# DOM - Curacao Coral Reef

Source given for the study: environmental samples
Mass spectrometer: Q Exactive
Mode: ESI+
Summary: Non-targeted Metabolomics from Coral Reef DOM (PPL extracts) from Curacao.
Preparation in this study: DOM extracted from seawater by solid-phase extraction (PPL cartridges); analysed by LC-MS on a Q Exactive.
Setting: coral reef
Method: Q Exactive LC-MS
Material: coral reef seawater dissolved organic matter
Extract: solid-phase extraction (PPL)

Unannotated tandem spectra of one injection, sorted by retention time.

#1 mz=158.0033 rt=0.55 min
78.9972 / 14 | 97.0077 / 40 | 106.9920 / 62 | 125.0025 / 100 | 130.0079 / 2 | 148.0184 / 2 | 158.0029 / 2

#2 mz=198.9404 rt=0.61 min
80.9481 / 100 | 82.9452 / 61 | 90.9768 / 6 | 97.0078 / 4 | 106.9922 / 9 | 125.0028 / 14 | 158.0032 / 9 | 176.0133 / 5

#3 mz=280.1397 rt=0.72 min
82.0654 / 11 | 98.0601 / 12 | 104.0708 / 14 | 111.0441 / 20 | 124.0758 / 12 | 126.0552 / 16 | 134.0603 / 15 | 144.0657 / 15 | 146.0811 / 12 | 149.0232 / 12 | 152.0711 / 14 | 160.0970 / 15 | 168.0661 / 14 | 169.0501 / 12 | 170.0823 / 20 | 194.0812 / 14 | 212.0916 / 22 | 230.1030 / 27 | 244.1171 / 36 | 248.1132 / 72 | 262.1287 / 92 | 280.1366 / 100

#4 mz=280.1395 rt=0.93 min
84.0444 / 10 | 85.0286 / 12 | 97.0287 / 10 | 104.0707 / 18 | 110.0602 / 10 | 111.0441 / 10 | 126.0552 / 17 | 127.0392 / 10 | 128.0709 / 9 | 134.0598 / 9 | 144.0655 / 19 | 146.0812 / 12 | 152.0709 / 17 | 168.0654 / 13 | 170.0813 / 19 | 182.0809 / 13 | 212.0918 / 22 | 230.1026 / 45 | 244.1179 / 24 | 248.1131 / 100 | 262.1288 / 51 | 280.1373 / 75

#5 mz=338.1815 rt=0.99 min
83.0493 / 9 | 84.0446 / 11 | 85.0284 / 11 | 86.0601 / 9 | 87.0442 / 18 | 88.0757 / 20 | 98.0601 / 18 | 110.0601 / 13 | 112.0756 / 11 | 116.0708 / 9 | 118.0862 / 13 | 130.0862 / 37 | 142.0863 / 12 | 144.1017 / 15 | 160.0968 / 87 | 174.1125 / 40 | 192.1227 / 11 | 204.1231 / 11 | 288.1443 / 20 | 306.1547 / 74 | 320.1705 / 20 | 338.1838 / 100

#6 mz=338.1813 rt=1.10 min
82.0653 / 9 | 84.0446 / 15 | 85.0287 / 9 | 87.0441 / 16 | 88.0758 / 17 | 98.0601 / 19 | 112.0758 / 11 | 114.0914 / 9 | 118.0863 / 14 | 121.0283 / 12 | 130.0863 / 10 | 142.0863 / 16 | 144.1019 / 33 | 160.0969 / 100 | 174.1125 / 24 | 181.0495 / 10 | 192.1229 / 12 | 288.1094 / 9 | 288.1461 / 15 | 306.1547 / 49 | 320.1721 / 18 | 338.1839 / 96

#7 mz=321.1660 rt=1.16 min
110.0603 / 24 | 125.0709 / 37 | 128.0704 / 19 | 134.0599 / 39 | 135.0440 / 36 | 138.0552 / 19 | 152.0706 / 30 | 161.0712 / 27 | 162.0547 / 21 | 167.0818 / 21 | 168.0652 / 18 | 176.0704 / 30 | 177.0665 / 27 | 193.0973 / 89 | 194.0812 / 63 | 203.0819 / 29 | 235.1078 / 100 | 253.1185 / 92 | 271.1292 / 60 | 289.1394 / 87 | 303.1575 / 29 | 321.1685 / 65

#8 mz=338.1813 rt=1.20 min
85.0284 / 7 | 87.0443 / 6 | 88.0758 / 14 | 98.0601 / 16 | 102.0551 / 7 | 112.0758 / 8 | 116.0707 / 8 | 118.0862 / 11 | 130.0864 / 12 | 131.0703 / 5 | 142.0866 / 9 | 144.1020 / 35 | 146.0811 / 6 | 160.0970 / 65 | 174.1125 / 8 | 178.1081 / 5 | 204.1235 / 6 | 288.1453 / 11 | 302.1603 / 5 | 306.1548 / 34 | 320.1707 / 30 | 338.1836 / 100

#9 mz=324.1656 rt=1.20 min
84.0445 / 11 | 85.0285 / 5 | 87.0442 / 22 | 88.0758 / 10 | 94.0653 / 6 | 98.0601 / 13 | 112.0509 / 8 | 116.0708 / 9 | 127.0395 / 7 | 130.0863 / 75 | 131.0703 / 5 | 139.0390 / 6 | 146.0812 / 21 | 158.0815 / 6 | 164.0705 / 5 | 181.0494 / 5 | 190.1074 / 7 | 242.1015 / 5 | 260.1134 / 13 | 274.1288 / 10 | 292.1392 / 100 | 306.1541 / 7

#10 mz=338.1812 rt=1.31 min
84.0445 / 10 | 85.0286 / 10 | 86.0602 / 12 | 88.0757 / 15 | 98.0601 / 23 | 100.0757 / 6 | 101.0596 / 7 | 102.0550 / 13 | 112.0755 / 9 | 118.0863 / 56 | 126.0548 / 8 | 130.0864 / 11 | 131.0703 / 6 | 142.0861 / 14 | 144.1020 / 28 | 146.0813 / 8 | 160.0969 / 100 | 174.1127 / 12 | 204.1232 / 7 | 288.1434 / 7 | 306.1548 / 46 | 320.1724 / 24

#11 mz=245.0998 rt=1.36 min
82.0655 / 2 | 83.0496 / 3 | 84.0444 / 3 | 93.0699 / 2 | 97.0286 / 3 | 99.0445 / 3 | 105.0700 / 3 | 107.0491 / 3 | 109.0651 / 5 | 111.0440 / 6 | 121.1010 / 3 | 123.0806 / 3 | 126.0555 / 3 | 132.0664 / 3 | 138.0549 / 3 | 161.0957 / 3 | 163.1117 / 3 | 165.0917 / 3 | 185.0940 / 3 | 191.1070 / 3 | 203.1043 / 3 | 245.0995 / 100

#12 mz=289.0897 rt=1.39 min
84.0448 / 1 | 85.9536 / 1 | 86.0967 / 1 | 96.0442 / 1 | 110.0601 / 2 | 126.0549 / 1 | 138.0548 / 1 | 142.0858 / 2 | 143.0321 / 1 | 144.0665 / 1 | 152.0706 / 2 | 153.0550 / 2 | 167.0821 / 1 | 195.0773 / 2 | 225.1685 / 2 | 237.9094 / 2 | 244.0152 / 1 | 257.1156 / 2 | 271.1043 / 1 | 271.1296 / 2 | 272.0790 / 2 | 289.0899 / 100

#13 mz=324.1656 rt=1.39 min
84.0446 / 8 | 87.0442 / 33 | 88.0757 / 7 | 94.0653 / 6 | 95.0493 / 6 | 98.0599 / 12 | 112.0507 / 7 | 112.0759 / 5 | 113.0596 / 5 | 116.0704 / 6 | 127.0385 / 6 | 130.0863 / 91 | 131.0707 / 7 | 146.0809 / 13 | 158.0812 / 9 | 190.1073 / 5 | 224.0913 / 7 | 242.1017 / 6 | 256.1183 / 6 | 260.1132 / 15 | 274.1288 / 14 | 292.1390 / 100

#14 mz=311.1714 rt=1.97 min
81.0449 / 4 | 83.0492 / 3 | 108.0810 / 4 | 122.0713 / 47 | 123.0791 / 28 | 124.0759 / 5 | 136.0757 / 36 | 148.0872 / 3 | 153.1023 / 24 | 204.1380 / 3 | 218.1178 / 2 | 232.1323 / 4 | 247.1445 / 2 | 250.1448 / 3 | 263.1499 / 6 | 264.1237 / 4 | 265.1181 / 2 | 276.1238 / 2 | 293.1157 / 6 | 293.1610 / 100 | 294.1373 / 2 | 311.1683 / 75

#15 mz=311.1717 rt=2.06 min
81.0449 / 3 | 83.0493 / 3 | 108.0809 / 2 | 122.0713 / 48 | 123.0791 / 26 | 124.0757 / 3 | 136.0757 / 16 | 148.0867 / 4 | 153.1024 / 10 | 237.1339 / 2 | 263.1502 / 6 | 265.1186 / 4 | 275.1408 / 3 | 276.0874 / 2 | 293.1164 / 6 | 293.1610 / 100 | 294.0979 / 3 | 294.1334 / 2 | 311.1677 / 80

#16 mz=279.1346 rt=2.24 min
85.0284 / 2 | 87.0443 / 2 | 111.0442 / 2 | 116.0706 / 7 | 124.0756 / 1 | 127.0392 / 2 | 136.0756 / 7 | 137.0823 / 2 | 149.0235 / 13 | 215.1183 / 2 | 216.1022 / 2 | 217.1343 / 3 | 233.0982 / 2 | 233.1289 / 8 | 234.1133 / 2 | 235.1457 / 2 | 243.1134 / 4 | 247.1081 / 2 | 261.0931 / 6 | 261.1237 / 21 | 262.1085 / 3 | 279.1360 / 100

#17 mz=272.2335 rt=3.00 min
100.1121 / 54 | 209.1650 / 28 | 227.1756 / 100

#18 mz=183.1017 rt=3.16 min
81.0701 / 19 | 93.0699 / 34 | 95.0856 / 40 | 97.0649 / 34 | 99.0441 / 84 | 109.1012 / 27 | 113.9637 / 56 | 119.0856 / 26 | 121.1012 / 21 | 123.0804 / 65 | 124.0757 / 67 | 125.0597 / 100 | 127.0753 / 19 | 131.9743 / 21 | 137.0961 / 65 | 138.0911 / 13 | 147.0804 / 27 | 155.1066 / 37 | 165.0909 / 86 | 165.1106 / 24 | 166.0861 / 23 | 183.0999 / 53

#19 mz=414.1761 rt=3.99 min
138.0553 / 35 | 181.0497 / 35 | 201.0915 / 22 | 215.1075 / 24 | 227.1077 / 24 | 255.1023 / 30 | 273.1123 / 40 | 287.1280 / 35 | 301.1073 / 37 | 305.1025 / 23 | 315.1230 / 46 | 319.1182 / 32 | 333.0959 / 30 | 333.1336 / 83 | 343.1178 / 27 | 351.1451 / 37 | 361.1287 / 84 | 379.1013 / 45 | 379.1395 / 100 | 396.1294 / 22 | 397.1530 / 53 | 414.1821 / 65

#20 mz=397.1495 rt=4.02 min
213.0907 / 47 | 217.0865 / 37 | 227.1069 / 59 | 229.0856 / 36 | 229.1218 / 44 | 241.1220 / 41 | 255.1001 / 47 | 269.1177 / 49 | 273.1119 / 45 | 287.1288 / 41 | 301.1083 / 46 | 315.1234 / 49 | 319.1216 / 53 | 333.0978 / 37 | 333.1337 / 69 | 343.1181 / 40 | 361.1304 / 57 | 362.1239 / 37 | 365.1330 / 43 | 379.1406 / 76 | 380.1335 / 45 | 397.1461 / 100

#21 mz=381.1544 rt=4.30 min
157.1011 / 20 | 185.0961 / 20 | 215.1073 / 25 | 229.1226 / 26 | 243.1005 / 21 | 257.1161 / 29 | 271.1333 / 27 | 285.1137 / 24 | 299.1283 / 32 | 303.1275 / 35 | 317.1046 / 22 | 317.1395 / 38 | 321.1400 / 24 | 331.1264 / 22 | 335.1151 / 22 | 335.1473 / 24 | 345.1351 / 39 | 349.1393 / 50 | 363.1081 / 22 | 363.1496 / 57 | 364.1392 / 27 | 381.1591 / 100

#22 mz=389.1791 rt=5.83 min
83.0492 / 3 | 93.0696 / 3 | 105.0698 / 4 | 109.0650 / 6 | 119.0852 / 4 | 123.0801 / 4 | 135.0802 / 4 | 147.0803 / 5 | 149.0959 / 3 | 157.1009 / 4 | 167.0699 / 3 | 173.0959 / 4 | 189.0905 / 4 | 225.1273 / 3 | 241.1219 / 3 | 325.1416 / 3 | 343.1535 / 4 | 354.1652 / 5 | 357.1370 / 4 | 371.1497 / 7 | 371.1866 / 4 | 389.1743 / 100

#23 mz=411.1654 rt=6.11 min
119.0856 / 30 | 173.0963 / 35 | 199.1111 / 38 | 213.1277 / 30 | 215.1062 / 29 | 227.1066 / 45 | 231.1015 / 35 | 241.1223 / 38 | 255.1017 / 39 | 269.1183 / 34 | 273.1128 / 35 | 287.1281 / 54 | 301.1078 / 40 | 301.1440 / 31 | 315.1229 / 47 | 315.1595 / 39 | 333.1333 / 61 | 347.1494 / 39 | 361.1289 / 33 | 375.1404 / 32 | 393.1499 / 41 | 411.1623 / 100

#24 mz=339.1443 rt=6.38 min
133.1011 / 53 | 145.1011 / 51 | 159.0810 / 49 | 159.1171 / 46 | 173.0964 / 67 | 177.0910 / 46 | 187.1119 / 51 | 201.0909 / 54 | 215.1072 / 75 | 219.1019 / 58 | 229.0864 / 46 | 233.1167 / 67 | 243.1017 / 56 | 247.0964 / 51 | 261.1128 / 80 | 261.1485 / 46 | 275.1282 / 49 | 279.1231 / 46 | 303.1590 / 50 | 321.1333 / 68 | 321.1699 / 91 | 339.1414 / 100

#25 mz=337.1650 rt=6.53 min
145.1013 / 31 | 148.1120 / 42 | 157.1016 / 34 | 159.1172 / 30 | 171.1167 / 39 | 175.1118 / 30 | 199.1123 / 36 | 203.1065 / 29 | 213.1274 / 37 | 217.1222 / 38 | 231.1022 / 32 | 231.1380 / 41 | 241.1223 / 34 | 245.1169 / 36 | 245.1532 / 28 | 259.1333 / 54 | 273.1488 / 54 | 277.1443 / 28 | 291.1588 / 43 | 301.1436 / 41 | 319.1543 / 67 | 337.1680 / 100

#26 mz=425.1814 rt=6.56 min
99.0441 / 53 | 119.0856 / 34 | 173.0964 / 32 | 189.0909 / 34 | 227.1082 / 40 | 259.1321 / 37 | 269.1166 / 46 | 273.1126 / 33 | 283.1328 / 42 | 287.1280 / 51 | 301.1437 / 41 | 315.1239 / 31 | 319.1545 / 35 | 329.1383 / 63 | 333.1337 / 41 | 347.1495 / 55 | 361.1667 / 33 | 375.1427 / 47 | 389.1552 / 32 | 390.1586 / 33 | 407.1678 / 39 | 425.1850 / 100

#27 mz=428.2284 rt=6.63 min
245.1168 / 47 | 255.1023 / 45 | 259.1326 / 46 | 273.1124 / 46 | 287.1283 / 62 | 301.1432 / 57 | 315.1222 / 57 | 315.1592 / 76 | 333.1328 / 95 | 333.1702 / 54 | 343.1537 / 46 | 347.1490 / 60 | 351.1437 / 49 | 361.1268 / 60 | 361.1648 / 58 | 365.1582 / 56 | 375.1828 / 76 | 379.1356 / 77 | 393.1538 / 100 | 393.1917 / 89 | 411.1602 / 69 | 428.2327 / 53

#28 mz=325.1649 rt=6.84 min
86.0965 / 41 | 133.1012 / 42 | 145.1013 / 41 | 159.1170 / 55 | 161.0963 / 42 | 173.0960 / 42 | 187.1115 / 69 | 191.1061 / 42 | 201.1275 / 59 | 205.1222 / 57 | 215.1069 / 44 | 219.1019 / 41 | 219.1378 / 48 | 229.1220 / 61 | 233.1178 / 88 | 247.0955 / 40 | 247.1328 / 100 | 261.1490 / 53 | 275.1278 / 81 | 293.1384 / 48 | 307.1537 / 76 | 325.1646 / 67

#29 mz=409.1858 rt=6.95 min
107.0855 / 56 | 157.1010 / 51 | 173.0957 / 51 | 187.1124 / 59 | 211.1129 / 63 | 229.1230 / 56 | 239.1427 / 51 | 243.1390 / 52 | 253.1234 / 62 | 257.1185 / 59 | 271.1329 / 79 | 285.1487 / 92 | 289.1438 / 61 | 299.1280 / 62 | 313.1435 / 100 | 317.1390 / 63 | 331.1543 / 96 | 341.1383 / 56 | 345.1701 / 66 | 359.1490 / 76 | 377.1617 / 73 | 391.1714 / 88

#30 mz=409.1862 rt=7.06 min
157.1011 / 26 | 171.1169 / 29 | 173.0962 / 27 | 211.1122 / 32 | 229.1231 / 34 | 253.1226 / 36 | 267.1376 / 28 | 271.1331 / 35 | 285.1487 / 49 | 295.1323 / 26 | 299.1274 / 34 | 303.1591 / 29 | 313.1435 / 56 | 317.1389 / 26 | 331.1541 / 59 | 345.1696 / 27 | 359.1487 / 36 | 363.1815 / 30 | 373.1633 / 28 | 377.1621 / 29 | 391.1743 / 41 | 409.1916 / 100

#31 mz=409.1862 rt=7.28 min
119.0857 / 31 | 157.1012 / 28 | 159.0806 / 31 | 171.1174 / 31 | 173.0957 / 29 | 211.1118 / 28 | 225.1286 / 37 | 229.1221 / 30 | 239.1434 / 32 | 243.1381 / 37 | 253.1230 / 36 | 271.1329 / 55 | 285.1486 / 50 | 299.1279 / 28 | 313.1436 / 43 | 317.1385 / 37 | 331.1545 / 49 | 359.1487 / 42 | 363.1823 / 29 | 377.1602 / 40 | 391.1746 / 52 | 409.1915 / 100

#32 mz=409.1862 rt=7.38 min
107.0853 / 35 | 119.0857 / 38 | 133.1009 / 28 | 161.0960 / 28 | 171.1162 / 28 | 211.1130 / 31 | 215.1067 / 34 | 229.1223 / 29 | 243.1384 / 30 | 253.1230 / 30 | 257.1180 / 32 | 271.1330 / 41 | 285.1486 / 45 | 289.1433 / 30 | 299.1274 / 31 | 313.1431 / 46 | 331.1540 / 64 | 345.1702 / 29 | 359.1487 / 39 | 377.1598 / 30 | 391.1708 / 33 | 409.1904 / 100

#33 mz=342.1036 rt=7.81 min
266.0154 / 4 | 266.9988 / 2 | 268.9781 / 10 | 282.0471 / 5 | 283.0309 / 3 | 284.0261 / 15 | 285.0099 / 34 | 292.0312 / 2 | 303.0201 / 4 | 308.0629 / 8 | 324.0934 / 100 | 342.1028 / 6

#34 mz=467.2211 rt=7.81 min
84.9598 / 18 | 179.0380 / 13 | 197.0485 / 7 | 248.0957 / 2 | 266.1066 / 4 | 276.0908 / 52 | 294.1013 / 100 | 312.1120 / 8 | 317.1171 / 5

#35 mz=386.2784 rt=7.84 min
91.0543 / 2 | 100.0757 / 2 | 119.0492 / 29 | 120.0525 / 35 | 121.0551 / 18 | 122.0571 / 5 | 192.1384 / 45 | 193.1417 / 100 | 194.1445 / 96 | 195.1470 / 39

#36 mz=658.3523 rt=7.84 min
84.9598 / 7 | 179.0380 / 6 | 192.1381 / 6 | 197.0484 / 3 | 276.0907 / 56 | 294.1013 / 100 | 312.1120 / 8 | 317.1170 / 5 | 467.2216 / 14

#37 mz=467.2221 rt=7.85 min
84.9598 / 18 | 102.9704 / 2 | 179.0380 / 13 | 197.0486 / 7 | 266.1066 / 4 | 276.0907 / 51 | 294.1013 / 100 | 312.1118 / 8 | 317.1173 / 5

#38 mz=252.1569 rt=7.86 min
118.0651 / 5 | 146.0960 / 1 | 152.1046 / 5 | 211.1113 / 11 | 215.1070 / 3 | 220.1171 / 30 | 229.1224 / 45 | 238.0758 / 1 | 238.1275 / 2 | 248.0955 / 1 | 252.1570 / 100

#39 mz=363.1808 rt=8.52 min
93.0701 / 24 | 95.0856 / 25 | 107.0858 / 25 | 119.0857 / 29 | 121.1012 / 28 | 133.1013 / 28 | 135.0803 / 24 | 157.1014 / 24 | 171.1173 / 25 | 183.1167 / 28 | 225.1271 / 27 | 239.1428 / 24 | 243.1375 / 24 | 257.1537 / 31 | 285.1490 / 45 | 299.1635 / 24 | 303.1596 / 26 | 313.1436 / 32 | 331.1544 / 35 | 345.1691 / 37 | 345.2067 / 24 | 363.1781 / 100

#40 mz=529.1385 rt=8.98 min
84.9597 / 5 | 207.0331 / 10 | 225.0435 / 30 | 233.0116 / 3 | 243.0545 / 8 | 251.0229 / 31 | 269.0334 / 40 | 307.0490 / 100 | 325.0595 / 44 | 348.0762 / 4

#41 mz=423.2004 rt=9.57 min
81.0698 / 11 | 91.0540 / 8 | 93.0697 / 11 | 95.0489 / 8 | 95.0853 / 9 | 105.0694 / 10 | 107.0857 / 14 | 109.0643 / 11 | 109.1007 / 10 | 111.0800 / 8 | 113.0342 / 15 | 119.0851 / 8 | 121.1012 / 12 | 133.1012 / 13 | 145.1005 / 9 | 159.1160 / 9 | 161.0958 / 8 | 175.1113 / 8 | 215.1055 / 8 | 243.1368 / 9 | 405.2762 / 12 | 423.1961 / 100

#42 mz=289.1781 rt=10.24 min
81.0702 / 16 | 85.0649 / 16 | 95.0856 / 22 | 107.0857 / 12 | 109.1013 / 14 | 111.0440 / 15 | 119.0854 / 16 | 121.1013 / 15 | 133.1011 / 14 | 145.1016 / 14 | 159.1166 / 19 | 173.0963 / 13 | 173.1324 / 13 | 197.1334 / 13 | 211.1478 / 17 | 215.1432 / 15 | 229.1244 / 14 | 229.1587 / 23 | 257.1540 / 30 | 271.1705 / 25 | 271.2032 / 18 | 289.1783 / 100

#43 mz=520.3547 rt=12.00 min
95.0855 / 2 | 265.0623 / 25 | 321.0873 / 2 | 321.1250 / 49 | 377.1877 / 100 | 433.2503 / 52 | 433.3079 / 3 | 489.3136 / 39

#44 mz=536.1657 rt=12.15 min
91.0574 / 11 | 149.0448 / 14 | 167.0554 / 27 | 221.0843 / 3 | 223.0636 / 4 | 225.0429 / 5 | 239.0950 / 7 | 281.0508 / 12 | 283.0305 / 6 | 299.0617 / 100 | 344.9763 / 15 | 359.0286 / 8 | 415.0366 / 13 | 503.1075 / 4

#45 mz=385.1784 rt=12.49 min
81.0108 / 3 | 324.3261 / 86 | 385.1786 / 100

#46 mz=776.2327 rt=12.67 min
91.0574 / 70 | 149.0448 / 16 | 167.0554 / 31 | 223.0638 / 32 | 225.0430 / 27 | 239.0943 / 5 | 268.9784 / 10 | 281.0504 / 11 | 283.0288 / 6 | 285.0097 / 72 | 297.0828 / 9 | 299.0617 / 94 | 303.0211 / 7 | 341.0175 / 6 | 344.9752 / 5 | 355.0700 / 100 | 359.0285 / 67 | 371.1010 / 26 | 373.0800 / 11 | 415.0375 / 5 | 429.0885 / 24 | 445.1193 / 5

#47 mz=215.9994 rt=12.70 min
87.9771 / 100 | 173.9885 / 65 | 199.0989 / 2

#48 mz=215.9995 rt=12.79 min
87.9770 / 100 | 173.9885 / 62 | 174.1028 / 2

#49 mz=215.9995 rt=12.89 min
87.9771 / 100 | 173.9886 / 63

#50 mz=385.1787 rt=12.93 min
122.1453 / 2 | 149.1080 / 2 | 220.0087 / 2 | 268.2627 / 5 | 301.2384 / 2 | 303.6856 / 2 | 324.3260 / 63 | 385.1783 / 100

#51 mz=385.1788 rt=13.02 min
85.9579 / 3 | 200.1370 / 2 | 230.2906 / 2 | 268.2631 / 6 | 324.3260 / 74 | 385.1782 / 100

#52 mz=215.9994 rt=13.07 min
87.9771 / 100 | 133.0763 / 2 | 134.0714 / 3 | 173.9887 / 55 | 174.1024 / 4 | 175.0977 / 5

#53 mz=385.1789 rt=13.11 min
83.0490 / 4 | 86.9465 / 3 | 90.9767 / 39 | 236.9070 / 4 | 268.2635 / 13 | 324.3263 / 100 | 385.1780 / 54

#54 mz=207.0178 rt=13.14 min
115.9641 / 100 | 116.9720 / 6 | 133.9747 / 26 | 148.0871 / 3 | 156.9906 / 5 | 165.1138 / 5 | 165.9910 / 9 | 166.0977 / 2 | 184.0017 / 13 | 190.0973 / 4
